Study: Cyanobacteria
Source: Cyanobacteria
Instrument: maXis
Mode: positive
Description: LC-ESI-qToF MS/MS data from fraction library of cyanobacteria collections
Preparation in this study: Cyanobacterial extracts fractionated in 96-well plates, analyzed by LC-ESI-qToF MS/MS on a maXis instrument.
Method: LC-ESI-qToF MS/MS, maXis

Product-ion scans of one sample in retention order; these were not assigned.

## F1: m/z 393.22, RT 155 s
<mass>84.59 126.40 149.03 156.89 179.00 228.91 233.93 239.93 240.02 248.02 251.33 253.94 255.93 269.13 299.90 301.75 315.06 318.86 325.17 336.42 339.95 341.91 363.88 370.86 372.85 390.24 393.21 393.27</mass>
<relInt>6 6 6 5 6 6 7 6 5 7 8 5 5 6 5 5 5 5 6 7 6 8 5 6 5 6 100 6</relInt>

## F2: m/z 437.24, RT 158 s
<mass>152.94 233.98 239.10 239.91 242.94 279.05 280.91 289.89 292.37 314.98 318.39 329.93 330.85 334.98 368.99 375.00 376.92 378.83 390.56 400.27 409.86 421.35 433.45 434.73 435.22 437.24</mass>
<relInt>5 5 4 4 4 5 4 5 6 4 4 7 5 5 4 5 6 4 4 4 5 4 4 4 3 100</relInt>

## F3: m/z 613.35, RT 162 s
<mass>194.12 274.88 329.08 331.10 363.78 374.85 378.81 418.81 434.94 447.83 457.17 459.86 469.58 485.46 496.28 514.31 529.01 594.88 611.27 611.30 611.36 613.22 613.34 613.45</mass>
<relInt>3 4 3 3 3 3 3 3 3 3 3 4 4 3 4 3 3 3 2 3 9 3 100 3</relInt>

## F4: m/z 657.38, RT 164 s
<mass>135.05 192.07 239.17 376.21 407.84 481.04 489.78 490.95 498.84 504.55 516.87 519.10 536.73 558.93 564.79 565.76 573.11 593.77 599.75 655.30 655.38 657.36</mass>
<relInt>7 6 4 5 4 4 5 7 5 8 4 5 6 5 4 4 6 4 5 6 7 100</relInt>

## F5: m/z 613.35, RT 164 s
<mass>226.09 305.16 339.21 407.02 461.76 484.13 516.96 519.43 568.41 573.26 596.85 610.35 611.33 613.34</mass>
<relInt>7 8 6 6 7 8 7 8 7 8 6 6 23 100</relInt>

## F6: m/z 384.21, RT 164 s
<mass>111.07 121.75 133.09 155.10 177.12 178.12 188.10 197.02 199.12 205.13 221.14 233.16 240.95 291.42 292.16 304.42 307.16 309.98 318.19 325.38 331.40 333.04 347.66 354.99 359.69 382.19 383.86 384.20</mass>
<relInt>8 6 7 16 9 7 7 9 11 13 12 6 6 7 8 6 8 7 8 7 6 6 7 7 8 9 8 100</relInt>

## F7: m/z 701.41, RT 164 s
<mass>358.18 360.85 366.83 436.16 438.82 469.12 479.79 527.15 554.86 589.21 611.32 699.33 699.39 699.42 699.88 701.39 701.51</mass>
<relInt>6 7 7 8 6 7 8 11 7 6 7 6 13 5 8 100 6</relInt>

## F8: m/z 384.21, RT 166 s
<mass>69.84 82.60 130.04 133.08 162.97 168.89 178.13 179.76 181.04 183.15 205.13 206.14 214.98 223.15 247.93 261.14 266.92 307.12 308.97 309.97 311.91 362.16 365.23 368.40 369.25 379.79 382.18 384.20</mass>
<relInt>9 6 7 7 8 8 17 7 7 9 100 6 7 8 7 6 6 7 12 7 9 6 6 10 7 9 8 31</relInt>

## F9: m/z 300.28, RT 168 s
<mass>137.09 138.94 139.00 140.14 141.15 162.97 179.96 186.68 195.97 197.97 205.13 208.17 210.20 216.57 219.06 220.10 224.13 236.18 237.11 241.00 247.12 254.93 257.25 260.06 263.72 275.26 298.31 300.28</mass>
<relInt>4 4 4 8 3 4 4 4 3 4 3 4 3 5 4 3 4 4 4 3 4 3 3 4 4 4 4 100</relInt>

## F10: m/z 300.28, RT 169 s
<mass>70.32 117.10 140.14 141.15 150.95 155.18 161.23 167.00 171.12 171.63 179.97 180.98 201.00 205.13 211.63 221.11 230.08 236.98 238.98 244.72 263.73 264.23 268.26 271.45 292.77 298.00 298.13 300.28</mass>
<relInt>7 7 8 6 6 7 9 8 8 11 8 6 8 10 8 9 7 6 7 12 6 7 9 6 9 6 7 100</relInt>

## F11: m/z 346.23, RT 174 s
<mass>121.08 132.07 142.07 158.11 162.98 172.13 174.07 185.01 205.12 208.94 214.83 229.34 230.14 231.15 240.09 246.03 258.10 267.10 267.60 285.11 286.11 286.20 286.28 306.11 318.11 320.90 346.22 346.38</mass>
<relInt>6 7 8 10 8 8 13 7 8 7 7 7 58 13 7 7 7 16 7 24 8 15 7 8 9 7 100 9</relInt>

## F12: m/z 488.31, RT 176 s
<mass>177.12 202.93 223.12 224.13 261.96 279.48 309.16 314.60 332.93 339.00 340.86 350.81 377.00 378.60 392.88 396.00 409.02 411.12 413.27 426.55 431.26 455.27 470.27 473.24 485.29 485.77 486.24 488.30</mass>
<relInt>15 9 9 9 9 9 9 8 8 10 10 9 10 9 8 9 8 9 8 10 11 10 12 9 8 8 9 100</relInt>

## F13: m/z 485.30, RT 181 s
<mass>112.09 133.08 162.97 180.08 194.10 223.13 255.19 255.92 270.25 303.14 314.93 318.10 346.78 360.67 375.01 409.61 412.01 412.27 413.26 416.69 422.59 426.25 448.30 451.27 468.11 470.29 471.29 481.95</mass>
<relInt>52 84 52 50 57 56 48 51 50 53 50 48 50 59 48 55 60 100 88 63 59 60 52 52 49 76 48 48</relInt>

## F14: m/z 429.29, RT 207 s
<mass>55.78 89.80 163.05 178.12 191.01 207.13 207.16 226.91 233.97 245.16 246.08 252.18 257.98 264.94 274.94 279.12 292.93 295.93 334.92 350.84 368.09 368.84 374.90 387.23 395.24 398.73 427.58 429.28</mass>
<relInt>7 9 7 6 8 7 10 7 7 7 10 8 7 7 7 7 7 7 9 7 8 7 7 10 8 7 8 100</relInt>

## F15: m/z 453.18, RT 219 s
<mass>147.04 214.92 217.30 224.92 249.18 277.86 278.22 311.09 311.42 354.74 365.38 386.92 387.38 391.31 407.81 410.92 413.27 451.16 453.17 453.29</mass>
<relInt>6 6 6 6 6 6 8 5 6 6 6 6 7 6 6 5 4 6 100 8</relInt>

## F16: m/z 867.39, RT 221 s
<mass>143.64 233.70 287.92 347.19 348.21 398.64 437.19 438.20 451.19 453.00 453.17 454.17 455.17 456.18 525.86 573.20 589.07 636.67 658.73 753.80 768.75 792.18 814.68</mass>
<relInt>3 3 3 3 4 3 5 3 4 4 100 31 11 4 4 4 3 3 3 3 4 4 3</relInt>

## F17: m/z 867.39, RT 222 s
<mass>93.41 285.26 378.17 380.20 397.15 437.18 438.20 445.05 445.25 450.20 452.06 452.66 453.00 453.11 453.17 454.17 455.17 524.29 577.72 611.79 679.09 712.71 733.82 735.19 755.01 792.57 809.61 810.98</mass>
<relInt>3 3 3 3 3 2 3 2 3 3 4 4 3 3 100 21 19 2 3 3 3 3 3 3 3 3 3 3</relInt>

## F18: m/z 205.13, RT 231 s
<mass>51.57 53.37 84.22 94.13 116.97 131.09 133.05 134.97 137.71 152.20 162.97 163.98 164.95 175.56 178.12 180.12 180.98 181.48 182.98 184.97 195.05 196.15 205.04 205.13</mass>
<relInt>7 6 9 8 6 10 7 6 6 7 16 7 6 6 37 8 10 9 8 5 7 7 6 100</relInt>

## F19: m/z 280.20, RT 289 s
<mass>51.92 55.24 85.17 108.40 111.81 133.91 135.08 149.02 151.10 152.11 156.17 159.62 164.10 169.89 178.11 182.12 200.93 203.95 205.13 206.12 209.10 222.87 224.13 225.13 256.95 273.59 278.21 280.19</mass>
<relInt>8 8 9 9 7 7 8 8 9 13 8 13 8 8 8 8 10 9 14 8 8 10 44 8 8 11 13 100</relInt>

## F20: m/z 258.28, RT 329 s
<mass>61.02 61.32 64.15 105.34 113.72 118.92 125.07 130.03 136.92 144.06 157.02 176.56 178.92 196.93 198.01 198.92 207.18 211.48 214.92 214.98 229.30 232.93 234.93 246.44 256.27 258.15 258.28</mass>
<relInt>9 9 6 7 6 6 6 6 7 7 7 8 9 6 7 7 7 7 8 7 7 7 10 7 6 7 100</relInt>

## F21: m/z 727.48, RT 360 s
<mass>226.95 243.12 351.14 420.19 477.45 533.76 574.86 588.20 600.01 617.73 629.32 644.90 688.14 718.89 723.49 727.46 727.57</mass>
<relInt>10 6 6 7 6 7 9 6 6 9 8 6 7 6 6 100 5</relInt>

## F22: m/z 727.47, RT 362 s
<mass>135.05 271.15 293.16 303.13 331.17 369.09 425.13 451.06 472.56 490.76 539.74 542.78 572.73 592.72 612.19 615.79 623.69 630.21 635.36 646.65 648.88 663.45 670.67 721.95 723.48 724.93 727.46 727.76</mass>
<relInt>7 5 8 6 5 5 5 5 5 5 5 5 6 5 5 6 5 6 5 5 6 5 5 5 5 6 100 5</relInt>

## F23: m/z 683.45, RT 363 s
<mass>226.96 253.10 315.18 317.12 340.87 361.20 371.86 419.18 460.87 462.79 471.43 471.79 525.78 532.29 543.77 557.29 573.24 599.48 611.29 612.28 615.75 616.89 618.93 649.58 660.78 665.95 681.39 683.43</mass>
<relInt>4 5 4 5 4 4 4 4 4 4 4 5 4 4 5 5 4 4 5 4 4 4 5 4 4 5 4 100</relInt>

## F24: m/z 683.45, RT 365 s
<mass>78.03 158.96 163.17 236.13 270.70 288.35 301.13 352.88 390.85 422.36 451.81 463.26 465.02 475.26 478.81 485.76 486.33 488.77 502.71 568.74 590.72 599.74 621.74 624.77 641.02 679.48 683.44 683.57</mass>
<relInt>3 3 3 4 4 4 4 4 5 3 3 4 3 4 3 4 4 4 5 4 4 3 4 4 4 4 100 4</relInt>

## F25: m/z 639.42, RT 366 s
<mass>48.19 171.07 199.09 226.95 266.90 290.14 303.14 342.99 365.19 373.24 380.24 387.80 387.85 402.78 436.79 452.82 482.13 513.28 516.75 529.82 548.41 567.31 581.34 581.45 583.35 636.96 637.58 639.41</mass>
<relInt>4 4 5 4 4 4 4 4 4 6 5 4 5 4 5 4 4 5 4 7 4 6 4 5 4 5 4 100</relInt>

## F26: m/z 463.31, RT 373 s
<mass>111.60 134.09 137.46 170.93 199.14 211.06 218.90 234.12 279.15 305.27 327.42 348.86 350.17 360.39 377.19 385.24 403.40 406.11 408.50 414.84 455.21 460.88 461.29 463.30</mass>
<relInt>9 6 7 8 6 9 6 7 5 9 6 6 6 6 15 5 6 7 7 7 6 7 6 100</relInt>

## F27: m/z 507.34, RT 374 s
<mass>46.77 53.00 155.07 157.05 171.07 204.94 215.09 235.12 237.19 243.12 263.83 291.41 295.18 325.61 329.48 339.42 348.91 352.88 391.03 394.18 421.21 422.99 427.43 451.51 459.20 467.06 505.67 507.33</mass>
<relInt>2 2 1 2 2 2 2 2 1 4 2 2 1 2 2 2 1 2 1 1 5 2 2 2 2 2 2 100</relInt>

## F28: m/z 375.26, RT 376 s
<mass>109.10 119.08 143.09 152.05 166.07 194.53 248.14 275.09 277.02 290.19 296.86 298.88 312.86 314.85 328.95 331.20 348.25 361.32 369.83 373.15 373.23 375.14 375.25</mass>
<relInt>8 8 9 9 11 7 12 8 7 7 8 9 7 7 8 9 9 7 9 5 10 12 100</relInt>

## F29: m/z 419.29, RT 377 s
<mass>99.99 182.11 210.97 213.98 221.99 229.89 268.95 294.13 310.17 319.17 320.18 333.17 344.43 349.37 350.89 358.89 360.86 363.22 380.88 395.18 407.36 415.19 415.25 416.15 417.78 419.18 419.28 419.66</mass>
<relInt>2 2 2 2 2 2 3 2 2 2 2 5 3 2 5 3 2 2 3 2 3 2 3 3 3 13 100 2</relInt>

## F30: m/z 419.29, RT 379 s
<mass>48.14 113.13 144.81 155.07 157.05 171.06 177.05 236.18 245.49 247.85 261.46 282.91 288.93 296.00 300.91 313.20 323.91 330.89 348.02 354.37 378.17 396.72 404.46 409.23 417.38 419.14 419.18 419.28</mass>
<relInt>2 2 2 2 2 2 2 2 2 2 2 3 2 2 2 2 2 3 2 2 3 2 2 2 2 3 20 100</relInt>

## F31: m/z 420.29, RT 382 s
<mass>104.69 126.95 190.99 197.80 219.18 257.09 293.14 315.19 324.89 335.21 339.33 350.89 362.06 364.91 373.39 380.90 380.99 385.88 420.19 420.28</mass>
<relInt>24 18 23 21 21 23 18 20 21 19 18 24 26 26 18 18 23 25 32 100</relInt>

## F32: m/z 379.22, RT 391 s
<mass>65.47 144.07 172.29 178.99 185.07 194.91 211.28 213.08 221.15 245.10 247.01 270.32 271.20 285.96 287.89 299.90 308.23 311.22 311.43 330.15 337.21 344.84 357.18 357.82 360.37 377.16 377.25 379.21</mass>
<relInt>8 6 6 7 6 7 8 7 6 9 6 12 9 6 8 6 6 6 7 6 6 7 9 6 6 12 11 100</relInt>

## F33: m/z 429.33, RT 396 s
<mass>177.12 198.98 226.95 270.32 280.85 282.90 292.47 299.90 304.90 311.28 315.19 317.90 319.16 370.88 400.56 427.23 429.32</mass>
<relInt>10 7 6 7 9 7 7 7 8 8 7 9 7 8 7 5 100</relInt>

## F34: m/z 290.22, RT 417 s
<mass>78.97 149.02 158.12 173.13 192.56 215.54 219.47 220.93 224.92 237.01 253.09 255.64 266.14 271.23 288.07 288.20 288.31 290.01 290.13 290.21</mass>
<relInt>7 7 8 7 7 6 8 9 5 7 6 5 7 7 6 7 8 8 9 100</relInt>

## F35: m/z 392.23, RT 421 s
<mass>90.97 149.02 197.02 207.11 210.92 214.91 232.86 242.93 268.10 271.61 281.15 288.97 290.89 291.04 293.16 303.09 311.25 313.00 339.35 341.79 351.40 369.03 383.51 389.27 389.30 390.22 390.29 392.22</mass>
<relInt>10 7 7 8 9 7 10 10 9 8 9 7 7 10 5 7 7 10 7 7 7 9 9 7 7 10 8 100</relInt>

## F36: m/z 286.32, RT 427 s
<mass>51.87 60.51 63.01 124.07 135.11 139.50 140.92 155.18 164.98 174.10 200.28 207.91 220.93 220.95 221.17 223.80 227.59 238.92 244.26 246.61 246.65 268.30 270.14 276.12 284.29 284.33 286.11 286.31</mass>
<relInt>2 2 3 2 2 2 2 2 2 2 2 2 2 2 2 2 2 2 2 2 2 6 2 3 3 12 2 100</relInt>

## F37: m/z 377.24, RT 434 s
<mass>107.97 108.05 139.31 143.09 156.81 197.75 203.76 216.02 257.92 259.31 265.18 267.19 272.88 331.95 347.43 357.89 374.25 375.25 377.18 377.23</mass>
<relInt>4 5 5 4 4 5 5 4 5 4 4 7 4 5 5 4 7 4 5 100</relInt>

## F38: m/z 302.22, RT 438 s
<mass>75.92 150.15 173.09 174.90 187.36 189.44 190.08 214.95 232.89 235.14 293.55 302.00 302.21 302.27</mass>
<relInt>3 3 5 3 4 4 13 3 4 4 3 10 100 3</relInt>

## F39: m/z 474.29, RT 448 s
<mass>159.66 175.11 179.10 191.05 202.13 238.15 272.95 292.12 354.25 358.88 362.15 384.19 394.30 396.17 408.19 413.88 414.92 419.87 428.85 428.97 430.16 431.88 438.30 438.78 446.83 460.66 471.37 474.28</mass>
<relInt>7 9 9 9 12 8 8 8 10 8 8 8 10 12 8 8 9 9 8 9 8 8 11 9 8 9 8 100</relInt>

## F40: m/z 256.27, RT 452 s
<mass>47.76 57.58 76.15 91.47 97.08 99.45 125.13 141.76 158.16 160.99 163.97 171.02 187.23 195.92 197.02 201.86 204.93 207.45 209.16 210.28 213.92 214.12 215.95 220.22 226.02 238.19 248.74 256.26</mass>
<relInt>3 2 3 2 3 3 3 3 3 3 3 3 3 2 3 3 3 4 3 3 4 3 3 3 3 3 3 100</relInt>

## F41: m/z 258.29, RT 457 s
<mass>89.08 99.11 129.07 158.15 176.96 178.98 179.97 206.14 209.83 214.87 214.93 215.03 215.20 215.92 218.91 224.21 228.63 234.06 238.18 240.11 240.26 244.47 256.11 256.26 258.28 258.52</mass>
<relInt>7 7 5 7 6 7 5 9 8 5 7 5 5 6 5 5 7 5 7 6 5 7 6 90 100 5</relInt>

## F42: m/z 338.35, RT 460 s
<mass>86.66 101.07 102.68 108.38 109.12 146.10 153.11 160.92 164.10 188.34 190.49 194.08 195.09 221.14 224.13 225.13 253.01 263.91 291.86 293.13 301.91 320.74 336.09 336.25 338.26 338.33</mass>
<relInt>7 6 7 10 9 9 5 7 7 8 7 8 9 10 36 7 7 9 8 7 8 9 9 100 7 7</relInt>

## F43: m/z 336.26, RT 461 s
<mass>45.81 100.47 106.51 109.10 110.11 116.69 121.10 150.09 152.11 153.11 165.09 179.13 195.09 196.09 196.80 204.69 211.18 224.13 225.13 256.91 266.02 274.21 282.41 292.93 293.22 306.21 325.52 336.25</mass>
<relInt>3 5 3 3 4 4 4 4 3 6 3 3 8 5 3 3 3 67 5 3 4 3 3 3 4 3 3 100</relInt>

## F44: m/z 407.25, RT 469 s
<mass>107.08 135.00 150.35 181.06 200.95 231.25 245.11 264.87 307.26 308.29 311.24 322.04 324.38 338.20 349.19 349.33 360.73 360.89 366.22 366.89 367.86 379.06 394.41 397.13 405.14 405.22 407.24 407.40</mass>
<relInt>6 5 6 8 6 5 6 7 7 5 7 9 5 5 5 6 7 5 5 6 6 7 7 6 8 15 100 6</relInt>

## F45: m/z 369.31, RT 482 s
<mass>53.72 109.98 111.05 115.03 156.17 167.37 171.05 174.00 188.06 204.65 210.12 221.82 235.16 267.83 290.47 293.13 298.02 303.10 307.15 307.43 313.12 327.21 350.02 367.18 367.29 369.26 369.30 369.50</mass>
<relInt>3 2 3 3 2 3 2 3 2 2 2 3 2 3 2 3 3 3 2 4 2 5 3 2 3 14 100 2</relInt>

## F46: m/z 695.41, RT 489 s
<mass>104.61 146.57 166.96 183.80 226.96 288.93 362.93 367.14 372.35 385.32 419.83 424.89 427.26 439.84 441.32 538.04 571.85 574.89 591.03 595.21 628.87 640.73 658.44 687.12 691.45 692.39 692.43 695.39</mass>
<relInt>3 3 3 2 4 6 3 3 2 3 2 2 2 2 2 3 2 2 2 2 3 2 2 2 4 3 2 100</relInt>

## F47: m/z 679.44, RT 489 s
<mass>98.17 160.24 163.12 216.92 262.92 269.15 279.19 301.19 305.17 323.19 380.25 401.25 406.75 455.42 463.74 519.68 544.16 566.75 566.85 608.58 613.32 621.37 635.81 661.32 663.45 677.15 677.44 679.42</mass>
<relInt>2 2 3 2 2 2 2 2 2 5 3 3 2 2 3 2 2 2 3 2 2 2 2 2 2 3 4 100</relInt>

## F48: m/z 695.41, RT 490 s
<mass>95.01 180.10 226.95 242.93 288.91 335.22 356.88 413.28 420.89 423.14 429.24 452.85 459.86 494.82 514.79 529.58 532.93 554.86 568.75 588.26 600.77 685.15 691.44 692.39 692.47 695.27 695.39 695.56</mass>
<relInt>2 2 2 2 2 2 1 2 2 2 2 2 2 2 2 2 2 2 2 2 2 2 2 3 2 3 100 2</relInt>

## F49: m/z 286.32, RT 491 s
<mass>158.01 220.93 224.94 227.29 240.44 249.15 250.92 259.65 269.30 284.33 286.31</mass>
<relInt>5 6 5 6 6 4 4 6 6 11 100</relInt>

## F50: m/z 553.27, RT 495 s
<mass>125.06 226.26 226.95 236.85 250.14 285.11 288.92 300.02 308.90 314.33 335.85 351.89 362.93 384.24 419.18 420.19 421.26 428.95 454.15 455.83 456.35 464.76 488.71 492.29 512.24 524.04 545.53 553.26</mass>
<relInt>10 6 8 10 9 6 8 6 6 7 7 8 6 7 12 6 10 6 7 7 6 6 7 6 7 7 8 100</relInt>

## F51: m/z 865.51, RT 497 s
<mass>158.97 184.54 334.88 335.22 369.83 421.26 464.32 466.53 471.32 531.33 543.51 552.84 553.25 554.26 555.17 555.26 592.26 593.81 596.85 623.94 667.48 735.35 786.71 794.30 801.81 803.11 813.75 819.69</mass>
<relInt>6 5 5 8 5 10 5 5 4 5 4 6 100 26 5 13 4 4 5 5 4 5 4 5 6 4 6 4</relInt>
